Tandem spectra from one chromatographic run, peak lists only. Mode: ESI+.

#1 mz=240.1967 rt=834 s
110.059	34
125.095	23
125.133	32
129.106	32
144.094	27
152.106	51
180.131	29
181.156	100
182.157	30
195.121	21
197.105	33
198.112	26
222.178	37
223.122	35

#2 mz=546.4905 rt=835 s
150.129	78
173.078	38
247.115	31
254.252	37
282.275	36
299.185	32
389.301	33
398.211	48
479.447	35
503.404	32
504.327	32
505.363	56
544.393	34
544.480	100

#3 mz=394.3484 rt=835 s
129.980	21
134.093	100
135.101	35
150.123	29
158.956	20
175.144	17
184.071	15
218.912	16
231.081	16
241.089	15
265.963	20
322.249	35
323.254	30
392.324	26

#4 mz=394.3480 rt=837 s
107.063	42
134.094	100
149.016	57
150.123	46
158.958	51
226.950	50
267.097	54
305.253	67
320.231	46
323.251	51
351.024	50
355.242	53
365.309	45
392.313	46

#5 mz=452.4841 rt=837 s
95.087	46
137.126	40
173.104	36
201.197	39
205.103	34
228.225	100
243.061	34
254.172	39
256.260	62
257.266	34
300.895	34
326.188	43
366.367	49
409.322	37

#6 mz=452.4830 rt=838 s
130.119	48
157.103	50
191.075	49
228.226	100
229.236	51
256.258	49
257.262	45
315.179	48
342.806	44
449.343	42
449.372	43
450.255	41
450.359	79
450.409	65

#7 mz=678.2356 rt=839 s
148.021	15
150.124	100
164.022	17
270.964	18
356.107	24
635.501	17
675.177	25
675.405	16
675.537	30
675.575	25
676.174	31
676.440	18
676.563	42
676.653	24

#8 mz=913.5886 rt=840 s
150.123	47
201.982	50
214.158	46
241.169	49
302.948	44
371.891	49
591.308	44
631.318	100
632.321	63
685.353	70
732.821	44
774.532	53
833.060	50
909.631	45

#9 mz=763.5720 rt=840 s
150.123	100
153.031	27
173.074	74
311.252	23
488.869	23
488.948	24
527.224	25
537.196	23
557.415	25
628.290	25
641.493	23
759.547	35
760.524	25
761.629	24

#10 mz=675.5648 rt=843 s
108.080	28
134.995	27
149.098	30
150.124	100
151.124	84
165.073	27
172.113	24
366.254	30
404.911	24
672.506	49
672.559	33
672.635	33
673.560	32
673.626	61

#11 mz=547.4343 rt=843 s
150.125	100
151.130	50
172.115	40
228.949	41
259.138	37
270.973	39
306.271	47
489.365	39
508.535	75
511.395	39
544.471	54
544.888	38
545.369	70
545.468	89

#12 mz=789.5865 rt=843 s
150.125	52
151.126	61
158.962	100
160.128	34
216.910	46
217.095	50
226.954	49
244.978	38
326.226	37
343.158	31
404.259	33
489.325	49
786.505	49
787.515	61

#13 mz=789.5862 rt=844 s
122.103	37
136.108	70
150.122	55
167.991	36
184.064	36
226.945	100
235.118	34
242.924	38
287.102	40
319.073	40
499.868	36
583.887	36
787.525	55
787.578	41

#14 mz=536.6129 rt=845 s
129.984	36
150.129	60
212.144	30
239.096	22
265.957	33
272.989	26
284.318	26
311.304	20
493.202	29
494.423	22
495.357	30
499.388	25
533.482	55
534.487	100

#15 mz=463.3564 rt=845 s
148.088	15
150.127	18
158.961	20
177.045	21
260.958	13
261.154	14
337.168	13
348.268	18
394.206	14
419.329	13
422.342	15
460.386	17
461.330	100
461.379	27

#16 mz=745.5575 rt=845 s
150.124	100
151.127	25
164.146	13
172.113	21
418.059	13
422.870	14
472.117	14
542.353	11
638.842	11
717.982	13
742.555	12
742.610	21
743.471	15
743.997	15

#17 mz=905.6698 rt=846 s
172.106	56
173.071	54
226.942	100
261.124	59
270.970	58
295.145	54
305.147	62
337.092	80
341.192	56
520.067	59
588.510	84
902.574	96
903.603	81
903.944	67

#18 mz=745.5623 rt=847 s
114.097	14
130.152	21
135.001	20
150.124	100
200.942	15
608.889	20
675.539	16
697.608	15
706.386	16
709.354	23
741.589	15
743.484	37
743.647	14
743.984	18

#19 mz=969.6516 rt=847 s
135.007	53
150.125	56
217.103	63
226.952	100
239.243	71
265.958	54
474.093	59
487.402	54
489.394	51
652.845	54
713.388	79
714.384	51
770.843	71
809.541	63

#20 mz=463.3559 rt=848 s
109.075	27
200.946	23
226.154	20
226.949	39
227.166	26
240.267	23
242.285	26
243.277	21
393.210	21
407.344	23
421.358	28
461.264	23
461.333	89
461.380	100

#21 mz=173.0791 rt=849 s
144.078	98
157.089	98
158.086	59
159.086	100

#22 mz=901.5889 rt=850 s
163.072	49
173.079	42
216.139	42
226.956	42
297.227	44
300.102	44
405.138	42
619.307	42
645.331	100
646.325	64
659.337	58
660.320	42
878.590	46
898.727	58

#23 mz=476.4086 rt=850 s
123.023	55
182.025	53
213.168	54
270.970	62
310.303	96
311.298	60
342.147	61
411.374	58
433.253	53
443.247	70
473.360	61
474.091	94
474.397	100
474.485	59

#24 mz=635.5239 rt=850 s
150.124	100
151.124	25
158.957	20
226.944	27
265.954	24
335.240	17
347.211	16
595.467	28
597.436	21
632.439	17
632.591	26
633.416	18
633.537	25
633.589	22

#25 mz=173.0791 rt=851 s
100.072	12
135.101	11
145.074	11
159.084	5
159.104	9
173.075	100

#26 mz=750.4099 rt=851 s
150.124	16
152.128	6
217.098	10
325.704	6
616.547	12
653.276	6
654.297	6
709.365	100
710.364	39
711.359	28
712.355	18
713.352	10
747.550	6
748.527	9

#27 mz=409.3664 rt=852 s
96.099	57
109.097	54
134.998	100
173.127	64
185.121	83
188.145	57
214.167	54
253.166	58
274.197	58
298.262	65
307.164	56
383.330	65
407.217	53
407.334	79

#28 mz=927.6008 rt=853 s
165.109	56
272.141	51
315.000	86
362.914	81
365.127	100
385.280	61
430.909	55
540.942	63
645.325	66
645.409	54
646.330	55
657.810	51
685.360	60
837.436	58

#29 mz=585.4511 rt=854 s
134.999	5
136.110	9
150.126	21
151.127	4
159.963	4
326.334	4
394.883	4
529.385	4
542.430	4
556.321	4
582.486	6
583.443	9
583.613	4
585.443	100

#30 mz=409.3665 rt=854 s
133.101	12
137.131	11
161.133	13
226.954	12
258.216	13
269.227	10
271.989	10
274.253	10
305.245	11
344.942	15
366.313	11
407.236	12
407.354	13
409.361	100

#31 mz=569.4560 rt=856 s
150.130	36
193.120	12
226.950	26
282.278	55
300.294	33
301.291	42
310.315	47
311.312	20
328.323	36
366.135	15
528.425	19
566.549	21
567.431	26
569.455	100

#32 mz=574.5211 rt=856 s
150.127	59
173.136	16
249.138	16
252.055	16
270.976	18
366.134	17
367.147	18
368.136	15
535.394	20
537.419	28
571.545	16
572.421	22
572.519	51
574.524	100

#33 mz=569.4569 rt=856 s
135.104	13
150.126	37
226.947	23
282.279	20
300.290	25
310.313	36
311.310	10
328.322	11
503.431	11
526.404	19
527.432	15
531.443	10
566.562	26
569.452	100

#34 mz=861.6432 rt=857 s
150.129	16
175.145	8
217.102	13
261.130	12
275.113	8
366.899	12
418.292	8
471.102	10
521.319	8
790.578	9
824.517	8
859.626	9
859.665	12
861.639	100

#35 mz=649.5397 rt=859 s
48.079	5
136.111	6
150.128	100
151.131	13
204.078	5
226.950	6
347.222	5
359.220	7
646.617	7
647.461	8
647.527	6
647.576	5
647.627	8
649.538	40

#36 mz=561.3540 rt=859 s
150.126	96
310.311	81
311.316	28
372.227	33
373.234	16
374.225	20
477.370	14
517.440	24
520.307	15
521.306	15
558.506	28
559.433	50
559.494	60
561.346	100

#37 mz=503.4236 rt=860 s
143.116	15
199.180	100
200.183	14
221.160	17
310.307	14
311.312	18
338.332	7
463.353	11
464.350	11
500.422	18
501.337	12
501.415	18
501.531	15
503.418	19

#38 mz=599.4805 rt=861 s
136.119	14
150.129	90
269.236	15
394.881	16
529.435	17
555.448	15
557.447	15
559.485	17
560.387	14
596.516	19
596.585	25
597.460	65
597.629	17
599.477	100

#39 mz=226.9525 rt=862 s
97.098	58
100.116	73
110.101	54
123.119	56
128.104	54
142.161	62
153.111	56
158.965	59
167.065	52
171.102	59
184.208	100
211.119	50
225.137	54
225.204	50

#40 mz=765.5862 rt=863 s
136.118	12
150.128	34
172.116	11
199.187	10
226.949	33
248.912	10
283.263	13
368.186	11
441.171	12
560.131	10
675.501	12
762.515	12
763.570	14
765.586	100

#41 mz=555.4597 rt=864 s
188.160	5
226.952	8
297.183	4
490.429	5
513.407	5
514.420	8
515.424	7
552.364	8
552.551	7
552.636	6
553.388	8
553.461	5
553.549	5
555.460	100

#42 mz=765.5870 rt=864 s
123.117	7
150.128	47
173.081	15
197.039	7
433.347	8
439.392	9
450.369	8
475.293	8
483.319	8
491.924	8
537.931	7
594.222	9
756.519	8
765.584	100

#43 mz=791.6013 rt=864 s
135.002	30
135.108	15
150.127	79
171.065	15
172.116	19
240.192	15
242.250	14
270.988	20
480.746	14
532.382	15
787.620	22
789.587	31
789.666	15
791.596	100

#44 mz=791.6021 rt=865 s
135.004	7
150.127	17
151.142	7
164.148	7
172.117	7
179.979	7
217.108	7
244.975	12
283.971	7
553.379	8
787.599	7
789.578	20
789.625	19
791.601	100

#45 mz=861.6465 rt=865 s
104.995	18
134.016	16
150.127	20
225.935	16
226.951	35
270.972	17
629.536	17
727.518	18
791.600	60
792.600	45
793.596	25
858.753	16
859.634	23
861.637	100

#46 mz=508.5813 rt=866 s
199.179	7
212.108	13
236.247	21
256.259	9
265.267	8
300.297	7
467.333	11
469.352	16
480.427	7
492.472	15
505.434	23
506.367	7
506.464	28
508.579	100

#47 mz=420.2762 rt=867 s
107.092	12
109.007	10
167.993	60
169.003	11
169.986	12
216.921	29
225.158	10
226.952	26
226.992	10
255.177	10
287.247	12
322.249	10
403.336	10
420.274	100

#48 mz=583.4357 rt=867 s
150.129	100
172.113	23
226.949	20
339.289	18
380.950	22
447.885	19
483.334	18
543.446	21
580.405	27
580.466	25
580.581	19
581.388	19
581.466	41
583.430	94

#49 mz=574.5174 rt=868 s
134.157	11
150.128	100
156.996	13
167.996	11
262.258	14
320.290	11
372.825	12
406.203	12
535.384	11
537.421	17
537.591	13
571.463	14
572.518	31
574.519	85

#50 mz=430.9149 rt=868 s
134.995	10
158.964	27
226.951	100
227.962	11
247.138	10
261.125	13
265.955	11
300.169	12
343.926	10
362.923	11
428.331	10
429.227	10
429.315	16
429.329	14

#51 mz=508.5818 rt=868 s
226.264	9
226.953	15
254.249	19
256.299	10
270.317	13
282.283	13
282.333	8
466.368	8
468.169	8
469.343	15
505.440	8
506.431	23
506.470	33
508.580	100

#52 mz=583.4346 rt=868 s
150.127	98
197.976	19
325.217	19
339.296	21
346.233	22
539.443	22
541.443	31
542.443	19
543.442	28
580.487	24
580.588	21
581.488	27
581.578	22
583.435	100

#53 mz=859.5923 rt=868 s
135.103	7
136.009	9
150.127	16
159.970	7
172.113	7
184.920	9
258.101	8
362.923	9
624.856	8
791.597	100
792.600	50
793.607	18
795.502	7
857.191	13

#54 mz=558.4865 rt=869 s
150.126	19
216.923	11
226.955	12
282.162	8
352.897	9
490.406	13
515.425	9
517.436	13
520.310	12
538.873	8
555.439	9
555.553	9
556.480	15
558.486	100

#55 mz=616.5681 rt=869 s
150.128	100
151.131	22
294.312	6
312.320	7
388.864	7
520.239	6
572.178	6
597.477	8
613.460	6
613.551	6
614.052	6
614.491	11
614.552	12
616.569	39

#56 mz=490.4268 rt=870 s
158.967	26
162.127	26
177.042	24
216.927	23
226.949	100
255.285	24
270.318	23
353.911	24
447.364	41
455.277	23
464.365	27
488.431	74
488.513	23
490.427	82

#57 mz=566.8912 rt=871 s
129.987	18
150.129	43
158.963	32
172.114	20
226.951	100
300.296	19
362.928	36
430.912	68
431.921	19
523.386	25
525.312	20
528.422	20
529.439	21
564.545	76

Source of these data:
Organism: Streptococcus sobrinus
Acquired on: maXis
Sample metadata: material: biofilm extract
Study: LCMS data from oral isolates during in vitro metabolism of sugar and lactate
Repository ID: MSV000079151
